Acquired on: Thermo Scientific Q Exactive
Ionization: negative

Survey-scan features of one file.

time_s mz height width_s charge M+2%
289 181.134 4.9e5 166 - -
294 256.236 4.3e5 64 - -
300 209.949 2.2e6 41 - -
301 123.989 6.4e5 65 - -
301 211.946 3.1e5 36 - -
301 201.025 3.1e5 21 - -
302 119.017 7.6e5 92 - -
302 124.984 3.7e5 52 - -
306 199.170 3.0e5 133 - -
308 157.123 6.7e5 27 1 -
311 242.176 1.7e6 7 1 -
314 157.087 5.9e5 106 - -
316 83.025 1.8e6 50 - -
322 123.902 5.4e5 47 - -
323 217.003 1.7e6 65 - -
323 119.018 5.4e5 4 - -
323 223.020 3.1e5 46 - -
324 234.976 3.4e5 63 - -
328 174.992 2.9e5 44 - -
331 105.989 1.0e7 98 - -
342 143.991 4.8e5 51 - -
347 96.970 7.7e5 44 - -
353 162.940 6.2e5 4 - -
353 92.975 4.8e5 78 - -
353 103.040 3.5e5 67 - -
354 159.965 4.2e5 4 - -
354 121.039 2.9e5 176 - -
355 158.970 3.0e5 3 - -
355 126.905 6.2e5 5 - -
357 132.946 1.5e6 7 1 33
357 159.965 6.6e5 5 1 8
357 156.991 2.7e8 8 1 7
357 254.968 1.1e7 6 1 15
357 352.945 6.0e6 5 1 19
357 450.922 1.2e6 4 1 25
357 238.994 8.0e5 10 1 -
357 336.971 5.1e5 7 - -
357 310.934 5.0e5 7 - -
357 548.898 2.9e5 4 1 41
358 142.975 1.1e6 9 1 8
358 143.970 4.9e5 8 1 -
360 179.038 1.3e6 7 - -
360 119.017 1.1e6 7 1 3
360 158.970 3.2e5 12 - -
360 138.020 3.1e5 20 - -
361 128.035 4.5e5 41 - -
361 134.047 4.2e6 10 1 -
361 75.008 3.0e6 53 1 -
361 111.020 4.2e5 6 - -
361 119.076 3.2e5 2 - -
361 98.025 3.1e5 52 - -
362 121.039 3.5e5 15 - -
363 156.928 6.9e5 3 - -
363 123.902 4.3e5 11 - -
366 83.025 1.3e6 14 - -
366 87.009 3.4e5 15 - -
369 112.986 1.1e6 11 - -
369 96.970 6.2e5 9 - -
369 119.018 3.8e5 5 - -
369 162.940 5.2e5 9 - -
370 94.981 5.8e5 12 - -
371 201.025 1.4e6 63 1 13
371 141.070 5.1e5 2 - -
371 143.991 4.7e5 3 - -
372 146.966 5.2e6 2 - -
372 126.905 7.3e5 14 - -
372 116.929 3.4e5 3 - -
372 246.981 3.2e5 3 - -
373 238.994 7.9e5 5 1 7
373 118.970 7.3e5 2 - -
373 179.038 4.3e6 3 - -
373 119.017 3.9e6 3 1 -
373 99.006 1.4e6 3 - -
373 197.048 4.6e5 3 - -
374 141.070 5.0e6 3 - -
374 320.997 8.5e5 5 - -
374 225.994 5.7e5 3 - -
374 307.997 5.6e5 5 - -
374 122.022 4.2e5 3 - -
374 403.000 7.0e5 3 - -
374 390.001 5.5e5 6 - -
374 485.003 4.2e5 5 - -
374 615.994 3.1e5 5 - -
375 141.071 9.9e6 3 - -
375 140.962 4.3e6 3 1 -
375 591.024 3.0e5 3 - -
375 140.999 1.3e6 2 - -
375 635.014 3.4e5 3 - -
376 200.972 5.5e5 3 - -
376 390.034 4.0e5 10 - -
376 155.032 3.0e5 8 - -
377 116.972 8.1e6 8 - -
377 118.969 2.6e6 4 - -
377 280.978 1.6e6 7 - -
377 198.975 1.3e6 7 - -
377 362.982 1.2e6 7 - -
377 444.984 6.9e5 6 - -
377 373.010 6.0e5 10 - -
377 282.975 5.1e5 3 - -
377 553.011 4.9e5 15 - -
377 961.546 4.3e5 3 2 -
377 526.987 4.0e5 3 - -
377 364.978 3.6e5 7 - -
377 932.024 3.3e5 8 - -
377 809.523 3.2e5 3 - -
377 608.990 3.1e5 3 - -
377 292.002 2.9e5 3 - -
377 387.026 1.7e8 12 1 2
377 469.029 8.8e7 11 1 -
377 551.032 5.2e7 10 - -
377 633.035 2.8e7 8 1 4
377 715.038 1.7e7 8 1 -
377 797.041 7.0e6 8 - -
377 127.001 3.8e6 6 1 -
377 879.044 3.7e6 8 - -
377 127.997 2.8e6 6 - -
377 961.046 1.9e6 7 1 -
377 553.036 1.6e6 10 1 -
377 674.037 1.5e6 5 1 -
377 838.042 1.4e6 7 2 -
377 386.781 9.0e5 4 - -
377 768.020 7.7e5 8 1 -
377 879.545 7.6e5 6 - -
377 645.015 7.1e5 10 2 -
377 727.018 6.8e5 12 - -
377 891.024 6.1e5 4 - -
377 715.540 6.0e5 10 - -
377 799.046 4.7e5 6 - -
377 468.701 3.8e5 3 - -
377 686.518 3.6e5 4 - -
377 592.033 3.5e5 5 - -
378 141.017 1.4e9 20 1 -
378 223.020 3.0e8 15 1 1
378 305.023 2.9e8 13 1 2
378 291.007 9.5e5 14 - -
378 209.004 8.8e5 13 - -
378 920.044 8.3e5 7 - -
378 797.543 7.6e5 7 - -
378 144.024 7.0e5 15 - -
378 674.538 5.0e5 6 2 -
378 920.547 4.5e5 7 - -
378 897.498 3.6e5 13 - -
378 563.012 3.6e5 5 - -
379 756.040 1.5e6 8 2 -
379 880.047 9.1e5 8 - -
379 387.272 8.2e5 7 - -
379 209.999 4.0e5 13 - -
379 469.357 3.6e5 3 - -
379 226.027 3.0e5 4 - -
379 552.035 7.6e6 10 - -
379 118.969 2.2e6 3 - -
379 471.033 2.1e6 10 1 -
379 798.045 1.5e6 8 - -
379 686.017 8.8e5 12 - -
379 821.002 7.7e5 17 - -
379 717.043 7.4e5 8 - -
379 985.006 5.3e5 13 - -
379 850.022 5.2e5 11 - -
380 143.021 1.1e7 21 - -
380 223.128 1.8e6 4 1 -
380 305.196 1.4e6 8 1 -
380 410.987 7.5e5 22 - -
380 455.013 3.3e5 9 - -
381 140.963 1.1e7 4 1 -
381 127.001 3.2e6 17 - -
381 127.997 3.0e6 4 - -
381 222.913 1.9e6 6 1 -
381 304.852 1.4e6 6 - -
381 386.782 7.5e5 5 - -
382 809.021 6.0e5 9 - -
382 427.018 2.0e6 19 - -
382 656.996 1.0e6 19 - -
382 509.021 8.7e5 19 - -
382 604.014 5.1e5 13 - -
382 537.016 3.0e5 2 - -
383 141.072 2.1e6 3 - -
383 140.966 4.3e5 7 - -
383 124.002 3.8e5 15 - -
383 223.126 1.6e6 3 - -
383 387.268 5.4e5 3 - -
383 563.012 3.2e5 4 - -
384 345.015 3.5e6 20 - -
384 118.969 1.4e6 3 - -
384 140.998 8.8e5 2 - -
384 141.041 7.9e5 7 - -
384 903.004 6.9e5 15 1 -
384 82.003 3.7e5 4 - -
384 263.012 3.2e6 22 1 -
384 222.914 1.4e6 5 - -
384 492.990 8.9e5 20 - -
384 140.982 3.7e5 10 - -
384 141.051 3.2e5 7 - -
385 127.997 2.6e6 12 - -
385 738.999 9.1e5 19 - -
386 181.009 2.9e6 24 - -
386 141.036 1.0e6 16 - -
386 141.041 7.7e5 3 - -
386 119.017 1.5e6 7 - -
386 346.019 4.1e5 11 1 -
386 615.994 3.2e5 8 - -
